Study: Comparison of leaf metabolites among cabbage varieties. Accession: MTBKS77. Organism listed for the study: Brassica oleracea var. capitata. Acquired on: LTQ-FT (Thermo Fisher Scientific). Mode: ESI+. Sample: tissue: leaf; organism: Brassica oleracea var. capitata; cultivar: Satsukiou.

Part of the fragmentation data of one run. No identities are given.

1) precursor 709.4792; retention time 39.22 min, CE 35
mz 597.3792 intens 100
mz 691.4008 intens 6

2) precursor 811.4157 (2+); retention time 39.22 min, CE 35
mz 736.6547 intens 100
mz 680.5324 intens 48
mz 737.4372 intens 20
mz 788.1822 intens 19
mz 679.7934 intens 19
mz 1165.6243 intens 18
mz 722.7375 intens 16
mz 666.4126 intens 13
mz 1164.6086 intens 12
mz 793.2761 intens 9
mz 1065.4965 intens 7
mz 1221.6034 intens 7
mz 1222.5929 intens 6
mz 727.6340 intens 6
mz 789.0178 intens 6
mz 1066.5107 intens 5
mz 728.3675 intens 4
mz 665.7595 intens 4
mz 1166.6589 intens 4
mz 995.5396 intens 4

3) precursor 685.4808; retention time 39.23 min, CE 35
mz 573.5115 intens 100
mz 667.3025 intens 98
mz 317.3265 intens 75
mz 653.4453 intens 55
mz 587.3501 intens 53
mz 611.3403 intens 29
mz 339.0911 intens 26
mz 561.9982 intens 25
mz 415.2007 intens 25
mz 627.5606 intens 24
mz 475.2863 intens 20
mz 528.1356 intens 20
mz 666.6821 intens 18
mz 331.1465 intens 18
mz 472.7882 intens 17
mz 502.5395 intens 17
mz 527.4351 intens 16
mz 342.3404 intens 15
mz 657.4763 intens 14
mz 293.1750 intens 13
mz 499.4063 intens 11
mz 403.0031 intens 11
mz 407.4144 intens 10
mz 257.0105 intens 10
mz 640.1636 intens 9
mz 426.2688 intens 8
mz 263.1279 intens 8
mz 658.4670 intens 7

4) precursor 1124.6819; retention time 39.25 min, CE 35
mz 1065.6396 intens 100
mz 1066.6653 intens 92
mz 1105.6805 intens 23
mz 1106.6403 intens 22
mz 994.5447 intens 6
mz 995.7122 intens 6

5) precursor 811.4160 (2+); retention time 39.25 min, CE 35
mz 736.6321 intens 100
mz 680.5701 intens 30
mz 679.8126 intens 26
mz 788.0999 intens 18
mz 737.5018 intens 16
mz 1164.5774 intens 16
mz 666.1386 intens 15
mz 1165.6355 intens 12
mz 722.6271 intens 11
mz 793.4633 intens 8
mz 801.7051 intens 7
mz 1065.4985 intens 7
mz 727.8666 intens 5
mz 1066.4790 intens 5
mz 1221.6936 intens 5
mz 1222.6549 intens 5

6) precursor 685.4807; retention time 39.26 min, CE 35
mz 317.3550 intens 100
mz 573.5306 intens 90
mz 667.1619 intens 38
mz 663.1238 intens 19
mz 587.5550 intens 14
mz 405.1896 intens 10
mz 355.2203 intens 10
mz 492.4278 intens 10
mz 321.2468 intens 9
mz 643.8802 intens 9
mz 481.5399 intens 9
mz 620.9930 intens 8
mz 359.2650 intens 8
mz 351.0797 intens 7
mz 627.4617 intens 7
mz 612.4662 intens 6
mz 370.9317 intens 6
mz 668.3766 intens 5
mz 473.4046 intens 5
mz 279.1534 intens 5
mz 472.4130 intens 5
mz 475.1700 intens 4
mz 524.4276 intens 4
mz 598.6259 intens 4

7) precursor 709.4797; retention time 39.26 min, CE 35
mz 597.4911 intens 100
mz 596.6296 intens 25
mz 691.4845 intens 4

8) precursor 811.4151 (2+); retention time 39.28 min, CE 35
mz 736.6088 intens 100
mz 680.1343 intens 48
mz 737.4261 intens 18
mz 788.5652 intens 15
mz 1164.5695 intens 15
mz 1165.6259 intens 12
mz 722.7131 intens 11
mz 787.8249 intens 9
mz 666.5389 intens 9
mz 680.8947 intens 9
mz 793.2507 intens 8
mz 1065.4868 intens 7
mz 794.0960 intens 7
mz 665.8260 intens 7
mz 1221.6292 intens 6
mz 1222.5864 intens 5
mz 1066.5546 intens 4
mz 801.7214 intens 4

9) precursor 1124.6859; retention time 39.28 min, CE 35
mz 1066.6462 intens 100
mz 1065.6823 intens 79
mz 1106.7235 intens 26
mz 1105.6401 intens 17
mz 995.6182 intens 6
mz 994.7157 intens 6

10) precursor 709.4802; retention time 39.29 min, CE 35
mz 597.5912 intens 100
mz 596.6686 intens 11
mz 691.3415 intens 4
mz 611.4911 intens 4

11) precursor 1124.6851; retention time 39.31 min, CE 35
mz 1065.6956 intens 100
mz 1066.6495 intens 85
mz 1105.6917 intens 24
mz 1106.6636 intens 22
mz 994.5961 intens 9
mz 995.6099 intens 6

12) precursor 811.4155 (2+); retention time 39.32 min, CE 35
mz 736.5800 intens 100
mz 680.0941 intens 49
mz 737.4691 intens 20
mz 788.1075 intens 19
mz 1164.5878 intens 18
mz 1165.6301 intens 10
mz 723.1213 intens 10
mz 722.3830 intens 9
mz 793.6744 intens 8
mz 666.4252 intens 7
mz 680.9265 intens 7
mz 665.8194 intens 6
mz 1065.4254 intens 6
mz 1221.5576 intens 6
mz 801.7511 intens 5
mz 1222.5533 intens 5
mz 1066.4656 intens 4
mz 788.8714 intens 4

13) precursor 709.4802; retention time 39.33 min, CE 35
mz 597.6855 intens 100
mz 597.0410 intens 53
mz 611.6015 intens 5

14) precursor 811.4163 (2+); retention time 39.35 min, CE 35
mz 737.0266 intens 100
mz 736.3038 intens 55
mz 680.4910 intens 52
mz 679.8434 intens 30
mz 788.1749 intens 26
mz 722.7302 intens 21
mz 1164.5764 intens 18
mz 1165.5999 intens 17
mz 666.1556 intens 17
mz 793.4631 intens 13
mz 801.8656 intens 10
mz 1222.6277 intens 8
mz 789.0079 intens 8
mz 1066.5139 intens 8
mz 1065.5350 intens 7
mz 1166.5938 intens 7
mz 728.0295 intens 6
mz 1221.5139 intens 5
mz 994.4872 intens 5
mz 737.9534 intens 4
mz 794.4426 intens 4

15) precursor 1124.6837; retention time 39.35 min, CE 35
mz 1066.6680 intens 100
mz 1065.7161 intens 100
mz 1105.6760 intens 23
mz 1106.6677 intens 23
mz 995.6035 intens 7
mz 994.6066 intens 6

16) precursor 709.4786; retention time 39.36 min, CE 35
mz 597.4855 intens 100
mz 596.6417 intens 22
mz 611.5019 intens 4

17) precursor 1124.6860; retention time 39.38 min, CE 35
mz 1066.6686 intens 100
mz 1065.6958 intens 75
mz 1106.6747 intens 24
mz 1105.6986 intens 16
mz 995.7217 intens 7
mz 994.5898 intens 6

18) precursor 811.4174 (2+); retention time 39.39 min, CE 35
mz 737.0408 intens 100
mz 736.3176 intens 80
mz 680.4511 intens 44
mz 679.8339 intens 40
mz 1164.5549 intens 25
mz 666.0527 intens 21
mz 722.7222 intens 19
mz 788.6487 intens 18
mz 787.8620 intens 16
mz 1165.6033 intens 16
mz 793.1953 intens 14
mz 1221.5732 intens 10
mz 1065.5151 intens 10
mz 794.0525 intens 9
mz 1066.5781 intens 8
mz 801.6916 intens 8
mz 728.3155 intens 7
mz 1222.5710 intens 6
mz 994.4478 intens 6
mz 727.4769 intens 6

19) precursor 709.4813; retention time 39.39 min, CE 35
mz 597.6047 intens 100
mz 611.4721 intens 7
mz 691.4781 intens 5
mz 596.4908 intens 5

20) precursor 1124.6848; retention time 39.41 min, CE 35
mz 1066.6357 intens 100
mz 1065.6453 intens 67
mz 1106.6140 intens 27
mz 1105.6643 intens 17
mz 995.5466 intens 7
mz 994.5505 intens 5

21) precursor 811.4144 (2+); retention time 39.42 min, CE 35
mz 736.6162 intens 100
mz 680.0822 intens 49
mz 737.5817 intens 24
mz 1164.6189 intens 16
mz 666.1156 intens 12
mz 788.6022 intens 11
mz 1165.6338 intens 10
mz 680.9913 intens 9
mz 722.9286 intens 8
mz 1065.5262 intens 7
mz 787.8221 intens 7
mz 793.2587 intens 6
mz 1221.5784 intens 6
mz 722.3214 intens 5
mz 1222.6499 intens 5
mz 793.9996 intens 4

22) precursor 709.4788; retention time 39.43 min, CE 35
mz 597.4831 intens 100
mz 596.5867 intens 19
mz 611.5001 intens 5
mz 691.5462 intens 5

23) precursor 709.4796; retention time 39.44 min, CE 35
mz 597.4951 intens 100
mz 596.7475 intens 10

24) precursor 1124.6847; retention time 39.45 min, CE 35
mz 1065.6412 intens 100
mz 1066.6466 intens 87
mz 1106.6610 intens 23
mz 1105.7217 intens 21
mz 994.5986 intens 7
mz 995.6893 intens 6
mz 1095.6597 intens 4

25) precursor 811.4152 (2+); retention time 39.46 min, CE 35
mz 737.0071 intens 100
mz 736.3367 intens 88
mz 680.5252 intens 46
mz 679.7993 intens 37
mz 788.1818 intens 32
mz 1164.5759 intens 23
mz 722.5911 intens 22
mz 666.0346 intens 21
mz 1165.5842 intens 20
mz 1065.4779 intens 14
mz 1221.5930 intens 11
mz 793.6763 intens 11
mz 801.7712 intens 8
mz 1066.5077 intens 7
mz 1222.6216 intens 7
mz 994.4331 intens 7
mz 789.1031 intens 6
mz 727.7617 intens 5
mz 723.5413 intens 5
mz 792.8442 intens 5
mz 1166.6780 intens 5
mz 308.1423 intens 4

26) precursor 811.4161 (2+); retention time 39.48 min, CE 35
mz 736.6262 intens 100
mz 680.1014 intens 45
mz 737.5696 intens 22
mz 788.2023 intens 19
mz 722.6459 intens 15
mz 1164.5436 intens 15
mz 666.1238 intens 14
mz 1165.5770 intens 12
mz 680.9722 intens 9
mz 793.2053 intens 8
mz 1065.4728 intens 7
mz 789.0295 intens 6
mz 1222.5950 intens 6
mz 1221.5947 intens 5
mz 801.6245 intens 5
mz 793.9940 intens 5
mz 727.8504 intens 5

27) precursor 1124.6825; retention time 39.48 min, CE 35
mz 1066.6628 intens 100
mz 1065.6733 intens 81
mz 1106.6676 intens 24
mz 1105.7166 intens 17
mz 995.5833 intens 9
mz 994.6201 intens 6
mz 1038.6691 intens 4

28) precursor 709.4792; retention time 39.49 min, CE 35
mz 597.5843 intens 100
mz 596.6526 intens 28
mz 595.8233 intens 5

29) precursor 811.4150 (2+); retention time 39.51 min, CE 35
mz 736.6489 intens 100
mz 680.1603 intens 45
mz 737.4073 intens 22
mz 788.2272 intens 20
mz 1165.6022 intens 14
mz 1164.5691 intens 13
mz 666.1966 intens 12
mz 680.9589 intens 11
mz 722.6882 intens 9
mz 1065.4822 intens 6
mz 793.9501 intens 6
mz 793.1519 intens 6
mz 789.0846 intens 5
mz 1066.3479 intens 5
mz 1166.6685 intens 5
mz 801.7570 intens 4
mz 1222.5920 intens 4

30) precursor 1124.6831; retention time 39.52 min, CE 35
mz 1065.6997 intens 100
mz 1066.6302 intens 88
mz 1105.7092 intens 25
mz 1106.7142 intens 21
mz 995.6265 intens 7
mz 994.5664 intens 6

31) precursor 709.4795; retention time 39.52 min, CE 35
mz 597.4109 intens 100
mz 691.3338 intens 8

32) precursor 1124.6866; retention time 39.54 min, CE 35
mz 1065.6943 intens 100
mz 1066.6423 intens 87
mz 1105.6587 intens 23
mz 1106.6396 intens 21
mz 994.6189 intens 7
mz 995.6649 intens 6
mz 1038.7585 intens 4

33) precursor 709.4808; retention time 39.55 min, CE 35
mz 597.5840 intens 100
mz 596.8194 intens 10
mz 691.3920 intens 5
mz 611.5424 intens 4

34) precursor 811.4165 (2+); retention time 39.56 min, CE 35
mz 736.6064 intens 100
mz 680.1334 intens 50
mz 737.4839 intens 22
mz 788.1720 intens 20
mz 1164.6290 intens 17
mz 666.2665 intens 13
mz 1165.6171 intens 10
mz 680.9305 intens 10
mz 723.1719 intens 10
mz 793.1971 intens 9
mz 1065.5010 intens 9
mz 793.9758 intens 7
mz 1221.6046 intens 7
mz 722.3948 intens 6
mz 789.0547 intens 5
mz 801.6519 intens 5
mz 994.5287 intens 5
mz 1066.4861 intens 4

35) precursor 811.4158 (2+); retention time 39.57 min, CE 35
mz 736.5602 intens 100
mz 680.5096 intens 30
mz 679.8648 intens 22
mz 788.1398 intens 21
mz 737.4753 intens 19
mz 1164.5500 intens 16
mz 722.6226 intens 12
mz 666.1331 intens 12
mz 1165.6135 intens 10
mz 793.2156 intens 8
mz 1065.5277 intens 8
mz 801.7157 intens 7
mz 1222.6096 intens 7
mz 794.0757 intens 7
mz 1221.5382 intens 6
mz 994.4041 intens 5
mz 1066.5438 intens 4
mz 727.7258 intens 4

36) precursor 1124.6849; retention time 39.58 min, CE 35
mz 1065.6848 intens 100
mz 1066.6547 intens 86
mz 1105.6836 intens 24
mz 1106.6660 intens 21
mz 994.5679 intens 8
mz 995.6172 intens 6

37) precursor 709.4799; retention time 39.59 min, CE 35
mz 597.5827 intens 100
mz 596.3348 intens 10
mz 611.3942 intens 6

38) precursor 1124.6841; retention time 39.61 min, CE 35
mz 1065.6952 intens 100
mz 1066.6403 intens 85
mz 1105.6658 intens 24
mz 1106.6526 intens 20
mz 994.5680 intens 8
mz 995.6367 intens 6

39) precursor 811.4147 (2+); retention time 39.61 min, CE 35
mz 737.0427 intens 100
mz 736.3329 intens 61
mz 680.5457 intens 49
mz 679.8138 intens 33
mz 788.1639 intens 28
mz 1164.5438 intens 21
mz 1165.5293 intens 18
mz 666.1428 intens 15
mz 1065.5011 intens 10
mz 1221.6395 intens 10
mz 801.8039 intens 9
mz 793.2183 intens 8
mz 1222.7135 intens 8
mz 788.9934 intens 7
mz 723.1779 intens 7
mz 728.0319 intens 7
mz 722.4786 intens 6
mz 1066.5659 intens 6
mz 794.0178 intens 6
mz 1166.5808 intens 6
mz 308.3240 intens 5
mz 994.5407 intens 5
mz 737.9911 intens 4

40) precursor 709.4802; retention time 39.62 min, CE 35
mz 597.5673 intens 100
mz 596.6191 intens 20
mz 691.5297 intens 5

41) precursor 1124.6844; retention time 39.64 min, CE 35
mz 1066.6600 intens 100
mz 1065.6143 intens 99
mz 1106.6527 intens 29
mz 1105.6250 intens 21
mz 995.6969 intens 8
mz 994.5391 intens 6

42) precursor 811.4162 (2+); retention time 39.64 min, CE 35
mz 736.6026 intens 100
mz 680.1390 intens 43
mz 737.5059 intens 22
mz 788.1631 intens 20
mz 1164.6221 intens 19
mz 722.6769 intens 15
mz 1165.6552 intens 11
mz 793.5462 intens 9
mz 681.0773 intens 9
mz 665.7979 intens 8
mz 1221.6042 intens 7
mz 1065.4987 intens 7
mz 666.5784 intens 6
mz 789.0071 intens 6
mz 801.8002 intens 6
mz 1222.5751 intens 5
mz 994.4651 intens 5
mz 1066.5919 intens 5
mz 727.7012 intens 4

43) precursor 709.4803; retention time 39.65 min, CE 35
mz 597.5519 intens 100
mz 596.5202 intens 11
mz 691.2766 intens 10
mz 611.2200 intens 5

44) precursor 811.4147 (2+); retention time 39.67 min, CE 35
mz 737.0425 intens 100
mz 736.3120 intens 71
mz 680.5358 intens 46
mz 788.1840 intens 34
mz 679.8102 intens 34
mz 1164.5900 intens 23
mz 1165.5665 intens 18
mz 722.6530 intens 17
mz 666.0585 intens 16
mz 1065.4669 intens 10
mz 793.2736 intens 10
mz 1222.6370 intens 8
mz 801.7962 intens 8
mz 1221.6523 intens 7
mz 1166.6294 intens 6
mz 1066.4556 intens 6
mz 994.4827 intens 5
mz 789.1044 intens 4
mz 794.1224 intens 4

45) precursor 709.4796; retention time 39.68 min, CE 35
mz 597.5355 intens 100
mz 596.9058 intens 16
mz 611.5773 intens 5

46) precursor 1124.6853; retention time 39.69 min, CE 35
mz 1066.6407 intens 100
mz 1065.7332 intens 78
mz 1106.6749 intens 25
mz 1105.7192 intens 17
mz 995.6926 intens 6
mz 994.6060 intens 6
mz 1096.7668 intens 5

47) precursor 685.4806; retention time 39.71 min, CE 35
mz 573.4700 intens 100
mz 445.1840 intens 31
mz 587.1842 intens 25
mz 405.0256 intens 21
mz 591.5712 intens 19
mz 430.4541 intens 10
mz 403.6584 intens 10
mz 557.9573 intens 9
mz 292.9482 intens 8
mz 657.2275 intens 8
mz 441.2324 intens 8
mz 666.3383 intens 7
mz 279.2509 intens 7
mz 347.2663 intens 7
mz 632.9968 intens 6
mz 664.0486 intens 6
mz 643.0703 intens 6
mz 621.3230 intens 5
mz 429.6876 intens 5
mz 653.5057 intens 4

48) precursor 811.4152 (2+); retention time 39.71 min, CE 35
mz 736.6468 intens 100
mz 680.1409 intens 46
mz 737.4661 intens 21
mz 788.1307 intens 18
mz 1164.5503 intens 15
mz 666.1823 intens 14
mz 1165.5645 intens 12
mz 723.1470 intens 10
mz 680.9841 intens 9
mz 793.2193 intens 8
mz 1065.5341 intens 7
mz 1221.6436 intens 7
mz 794.1200 intens 6
mz 722.4608 intens 6
mz 727.6971 intens 6
mz 1222.7229 intens 6

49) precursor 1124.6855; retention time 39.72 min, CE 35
mz 1065.6356 intens 100
mz 1066.6484 intens 99
mz 1106.6385 intens 25
mz 1105.6935 intens 23
mz 995.6484 intens 9
mz 994.6003 intens 8

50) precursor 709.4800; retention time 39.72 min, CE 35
mz 597.5203 intens 100
mz 691.4690 intens 5
mz 596.3747 intens 4

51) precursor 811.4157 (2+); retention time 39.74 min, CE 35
mz 737.0451 intens 100
mz 736.2905 intens 80
mz 680.5403 intens 57
mz 679.7988 intens 45
mz 788.1034 intens 30
mz 1164.5548 intens 27
mz 722.6705 intens 22
mz 1165.5396 intens 18
mz 666.0530 intens 16
mz 1065.5530 intens 11
mz 1221.6044 intens 11
mz 793.0912 intens 10
mz 794.0405 intens 10
mz 801.8028 intens 9
mz 789.0023 intens 7
mz 1066.5463 intens 7
mz 728.0009 intens 7
mz 1222.6287 intens 7
mz 994.5100 intens 6
mz 1166.4865 intens 5
mz 666.9469 intens 4
